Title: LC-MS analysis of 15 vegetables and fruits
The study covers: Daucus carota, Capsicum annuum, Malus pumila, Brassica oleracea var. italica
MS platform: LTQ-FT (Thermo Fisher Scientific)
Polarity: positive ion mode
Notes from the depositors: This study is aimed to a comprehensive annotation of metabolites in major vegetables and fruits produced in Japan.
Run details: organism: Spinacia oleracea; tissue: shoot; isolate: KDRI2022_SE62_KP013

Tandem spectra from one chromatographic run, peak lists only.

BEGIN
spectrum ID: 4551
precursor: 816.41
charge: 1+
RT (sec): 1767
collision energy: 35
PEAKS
480.10  100
599.29  91
798.34  81
351.10  68
709.36  45
581.29  40
498.08  32
369.12  23
268.09  17
332.25  16
549.36  15
780.38  15
319.18  11
563.24  10
442.25  7
537.34  7
772.44  6
564.30  6
END

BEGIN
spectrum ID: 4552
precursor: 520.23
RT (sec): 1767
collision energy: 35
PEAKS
355.18  100
474.13  52
373.05  27
502.19  18
165.96  13
356.04  10
337.09  8
374.20  8
476.15  6
508.89  5
440.19  4
232.11  3
467.32  3
447.81  3
371.01  3
357.19  3
488.87  3
503.48  3
END

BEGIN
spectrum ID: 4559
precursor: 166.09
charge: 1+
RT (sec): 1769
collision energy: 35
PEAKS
119.87  100
149.03  5
END

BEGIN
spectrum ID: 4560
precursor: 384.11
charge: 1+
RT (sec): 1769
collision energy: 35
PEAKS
252.00  100
END

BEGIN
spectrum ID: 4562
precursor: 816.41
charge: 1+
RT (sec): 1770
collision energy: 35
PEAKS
480.17  100
599.33  91
798.36  85
351.18  72
709.30  47
581.20  39
369.23  23
268.01  20
498.13  19
780.41  18
319.12  14
332.16  13
549.44  12
442.33  12
563.30  10
799.36  8
691.38  7
341.24  6
END

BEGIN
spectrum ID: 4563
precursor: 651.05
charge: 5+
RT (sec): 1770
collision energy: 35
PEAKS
899.38  100
639.09  45
637.51  41
633.72  40
642.91  34
898.64  31
642.24  29
630.05  25
279.84  20
784.40  20
636.73  20
893.00  17
788.47  17
791.66  15
624.72  14
756.78  13
631.32  13
789.24  13
END

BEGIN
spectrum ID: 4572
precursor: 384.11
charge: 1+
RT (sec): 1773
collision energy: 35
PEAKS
252.04  100
END

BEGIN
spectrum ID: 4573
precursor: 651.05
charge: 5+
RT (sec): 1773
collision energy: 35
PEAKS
898.81  100
637.20  97
899.61  80
642.10  37
640.70  37
642.88  35
630.31  34
638.63  31
639.38  30
893.21  27
624.38  24
784.67  23
279.60  23
796.36  23
789.06  23
956.50  22
627.88  21
633.36  21
END

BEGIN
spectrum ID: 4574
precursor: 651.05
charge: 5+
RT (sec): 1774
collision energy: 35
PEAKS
899.42  100
637.28  46
642.46  36
633.74  34
638.88  28
898.58  24
629.95  19
640.83  19
956.73  17
624.56  16
788.83  15
784.33  15
630.90  15
279.76  15
796.25  15
893.22  14
631.75  11
628.19  11
END

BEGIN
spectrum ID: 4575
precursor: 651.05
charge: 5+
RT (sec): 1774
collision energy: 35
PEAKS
899.03  100
637.09  75
899.95  38
642.29  37
639.03  34
630.13  24
638.09  20
634.16  19
640.01  16
633.52  16
635.47  16
630.96  13
279.78  13
625.27  13
956.41  13
643.17  12
624.35  12
892.83  11
END

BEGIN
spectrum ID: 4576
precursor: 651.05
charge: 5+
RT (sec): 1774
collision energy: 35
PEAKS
899.03  100
637.19  49
642.42  40
633.63  40
630.10  29
638.72  22
899.80  22
279.72  19
640.78  19
628.15  15
893.20  13
784.43  13
635.59  12
639.40  12
956.27  11
631.35  9
753.16  9
756.14  9
END

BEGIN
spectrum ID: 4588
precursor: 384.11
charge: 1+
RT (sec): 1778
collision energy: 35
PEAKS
252.00  100
END

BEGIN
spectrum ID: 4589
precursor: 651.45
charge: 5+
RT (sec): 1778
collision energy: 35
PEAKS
899.59  100
898.83  94
637.00  88
638.99  81
642.87  67
642.19  64
633.71  61
279.75  38
630.10  35
788.92  33
624.43  31
637.72  30
635.58  29
892.88  27
628.26  21
787.93  21
799.13  21
756.52  20
END

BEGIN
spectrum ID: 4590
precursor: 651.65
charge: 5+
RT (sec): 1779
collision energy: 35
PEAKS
899.34  100
637.44  58
633.79  54
642.69  51
638.82  43
898.64  39
279.76  31
640.68  27
791.69  27
635.67  26
641.95  26
789.23  23
900.17  23
784.85  23
893.04  20
627.66  17
636.81  17
777.87  15
END

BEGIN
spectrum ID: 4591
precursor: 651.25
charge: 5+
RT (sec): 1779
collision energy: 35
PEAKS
898.93  100
637.31  65
899.78  51
633.61  37
638.90  35
642.26  35
279.78  29
630.06  27
635.75  24
893.29  23
788.59  18
784.21  16
956.44  16
631.33  16
887.17  15
639.93  15
789.61  14
640.74  14
END

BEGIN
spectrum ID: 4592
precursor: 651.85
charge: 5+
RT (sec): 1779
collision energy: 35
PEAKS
899.63  100
898.78  79
633.71  66
642.51  61
637.18  53
638.98  29
279.80  24
635.29  21
788.63  18
637.88  18
640.80  18
621.51  16
796.01  16
629.90  16
893.64  15
630.60  13
777.88  13
791.50  13
END

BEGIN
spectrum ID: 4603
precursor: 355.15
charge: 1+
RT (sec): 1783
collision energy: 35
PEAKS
336.99  100
182.04  36
319.24  5
302.06  4
164.03  4
338.07  3
END

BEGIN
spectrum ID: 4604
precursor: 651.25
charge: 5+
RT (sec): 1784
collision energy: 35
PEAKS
899.01  100
637.31  56
633.63  40
642.19  36
899.80  35
638.69  30
788.89  23
642.87  23
279.65  18
893.06  17
639.33  17
778.30  14
627.90  12
787.90  12
630.13  12
799.06  11
796.12  11
784.36  11
END

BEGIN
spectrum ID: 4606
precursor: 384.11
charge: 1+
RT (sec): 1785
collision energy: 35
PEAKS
253.00  100
252.01  51
END

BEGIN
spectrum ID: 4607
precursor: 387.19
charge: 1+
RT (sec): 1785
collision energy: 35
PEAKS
369.18  100
267.96  10
370.25  8
255.03  5
288.20  5
270.27  3
215.04  3
253.09  3
351.13  3
254.07  2
352.18  2
END

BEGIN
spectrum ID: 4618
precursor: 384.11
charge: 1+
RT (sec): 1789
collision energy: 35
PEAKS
253.02  100
252.08  63
END

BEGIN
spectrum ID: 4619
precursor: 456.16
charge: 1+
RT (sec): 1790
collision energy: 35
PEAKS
412.21  100
327.14  18
413.21  13
410.19  11
438.16  7
328.17  3
END

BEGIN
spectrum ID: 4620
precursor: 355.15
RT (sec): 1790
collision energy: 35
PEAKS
337.00  100
181.94  41
319.04  6
164.05  5
346.12  4
338.18  3
313.58  2
320.06  2
END

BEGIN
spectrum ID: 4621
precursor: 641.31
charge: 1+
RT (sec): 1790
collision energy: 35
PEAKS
542.31  100
552.23  62
445.20  49
423.31  11
623.27  11
227.04  6
356.20  5
453.21  4
524.41  4
324.20  3
534.25  3
427.15  2
628.66  2
611.53  2
200.86  2
END

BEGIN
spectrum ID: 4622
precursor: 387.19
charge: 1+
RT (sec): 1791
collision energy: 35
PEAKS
369.16  100
268.04  9
255.15  5
252.21  2
254.06  2
370.16  2
253.10  2
215.10  2
END

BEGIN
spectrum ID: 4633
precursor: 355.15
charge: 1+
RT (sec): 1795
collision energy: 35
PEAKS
336.99  100
181.93  38
319.06  4
164.05  4
337.97  3
END

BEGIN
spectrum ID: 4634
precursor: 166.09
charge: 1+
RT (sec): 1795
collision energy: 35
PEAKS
119.89  100
148.92  4
END

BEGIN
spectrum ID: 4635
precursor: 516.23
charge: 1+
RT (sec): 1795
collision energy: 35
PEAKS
498.24  100
369.11  14
268.03  5
480.14  3
END

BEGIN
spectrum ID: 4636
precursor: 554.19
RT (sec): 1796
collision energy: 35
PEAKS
425.11  100
536.25  43
407.12  41
379.24  29
537.28  23
510.15  22
328.19  18
363.23  7
492.14  6
213.07  6
480.74  5
535.26  4
508.38  4
324.06  4
426.22  4
408.21  4
494.13  4
389.06  3
END

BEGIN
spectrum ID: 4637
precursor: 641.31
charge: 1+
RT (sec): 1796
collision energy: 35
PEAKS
542.29  100
552.28  59
445.29  53
623.38  14
423.28  13
356.04  7
524.27  6
227.07  5
453.22  4
551.66  4
324.21  3
619.27  3
395.15  3
536.51  2
628.31  2
END
